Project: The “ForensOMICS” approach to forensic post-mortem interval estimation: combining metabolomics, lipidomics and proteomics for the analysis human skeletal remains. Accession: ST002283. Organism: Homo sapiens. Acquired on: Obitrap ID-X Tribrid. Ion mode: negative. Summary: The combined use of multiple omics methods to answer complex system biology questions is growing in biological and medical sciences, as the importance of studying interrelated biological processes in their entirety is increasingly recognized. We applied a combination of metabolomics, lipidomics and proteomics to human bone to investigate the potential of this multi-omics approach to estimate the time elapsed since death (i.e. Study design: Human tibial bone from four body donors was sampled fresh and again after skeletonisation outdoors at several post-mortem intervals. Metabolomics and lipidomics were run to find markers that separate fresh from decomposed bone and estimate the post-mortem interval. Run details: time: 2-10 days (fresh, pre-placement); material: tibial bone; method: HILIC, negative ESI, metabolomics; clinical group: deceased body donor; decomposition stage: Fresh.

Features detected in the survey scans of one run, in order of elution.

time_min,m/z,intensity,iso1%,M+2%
3.37,753.547,5.1e4,-,-
3.37,469.270,5.0e4,-,-
3.37,987.673,4.8e4,-,-
3.37,513.298,4.4e4,-,-
3.37,987.616,4.3e4,-,-
3.37,753.156,4.2e4,-,-
3.37,1010.677,4.2e4,-,-
3.37,362.939,4.2e4,-,-
3.37,753.510,4.0e4,64,-
3.37,1012.691,3.9e4,-,-
3.37,855.447,3.9e4,-,-
3.37,1039.721,3.9e4,64,-
3.37,923.434,3.8e4,-,-
3.38,378.916,1.7e5,-,-
3.38,468.313,1.6e5,31,-
3.38,458.877,1.1e5,-,-
3.38,681.454,9.7e4,-,-
3.38,526.865,7.5e4,-,-
3.38,939.525,6.5e4,-,-
3.38,549.195,5.6e4,-,-
3.38,594.852,5.4e4,-,-
3.38,733.486,4.6e4,49,-
3.38,375.255,4.4e4,-,-
3.38,572.341,4.2e4,-,-
3.38,723.463,3.9e4,-,-
3.38,938.526,3.8e4,-,-
3.39,807.595,2.1e5,-,-
3.39,807.558,7.9e4,60,-
3.39,477.156,7.6e4,-,-
3.39,617.181,7.4e4,-,-
3.39,833.573,7.4e4,53,-
3.39,411.268,7.1e4,-,-
3.39,692.537,6.7e4,-,-
3.39,708.471,6.3e4,-,-
3.39,685.168,6.3e4,-,-
3.39,422.111,6.3e4,-,-
3.39,561.300,6.2e4,-,-
3.39,730.625,6.0e4,50,-
3.39,1021.712,6.0e4,70,-
3.39,650.366,5.6e4,-,-
3.39,686.427,4.6e4,-,-
3.39,961.658,4.4e4,-,-
3.39,440.284,4.2e4,-,-
3.39,582.399,4.0e4,-,-
3.39,587.413,3.7e4,-,-
3.40,483.326,1.1e5,36,-
3.40,951.782,8.4e4,69,-
3.40,510.387,8.2e4,-,-
3.40,691.450,7.2e4,-,-
3.40,737.517,6.8e4,-,-
3.40,431.191,6.7e4,-,-
3.40,895.610,5.1e4,-,-
3.40,1037.705,4.6e4,-,-
3.40,496.289,4.4e4,-,-
3.40,643.531,4.4e4,-,-
3.40,559.303,4.3e4,-,-
3.40,660.521,4.1e4,-,-
3.40,792.301,4.0e4,-,-
3.40,937.526,4.0e4,-,-
3.41,585.432,1.7e5,43,-
3.41,779.564,1.0e5,59,-
3.41,466.300,1.0e5,-,-
3.41,570.337,9.3e4,-,-
3.41,451.175,7.9e4,-,-
3.41,643.476,6.0e4,-,-
3.41,619.387,4.8e4,-,-
3.41,659.465,4.6e4,-,-
3.41,482.353,4.2e4,-,-
3.41,774.484,4.2e4,-,-
3.41,879.578,3.9e4,-,-
3.41,612.388,3.8e4,-,-
3.41,477.341,3.8e4,-,-
3.42,675.458,2.1e5,42,-
3.42,717.468,1.6e5,-,-
3.42,541.372,1.6e5,-,-
3.42,517.388,1.2e5,48,28
3.42,696.510,1.1e5,-,-
3.42,746.503,1.0e5,35,-
3.42,777.548,8.3e4,-,-
3.42,505.354,8.2e4,-,-
3.42,721.484,5.9e4,-,-
3.42,618.351,5.2e4,-,-
3.42,396.257,5.2e4,-,-
3.42,1019.697,5.1e4,87,-
3.42,1009.671,4.6e4,-,-
3.42,427.352,4.6e4,-,-
3.42,806.623,4.0e4,-,-
3.42,415.232,3.9e4,-,-
3.42,771.479,3.7e4,-,-
3.43,781.505,2.1e5,51,-
3.43,744.487,1.9e5,41,-
3.43,509.383,1.7e5,-,-
3.43,849.605,1.7e5,63,-
3.43,718.472,1.3e5,-,-
3.43,531.343,1.3e5,32,40
3.43,845.609,1.2e5,56,-
3.43,558.362,1.1e5,35,-
3.43,719.480,1.1e5,-,-
3.43,509.349,1.0e5,-,-
3.43,499.354,7.2e4,45,-
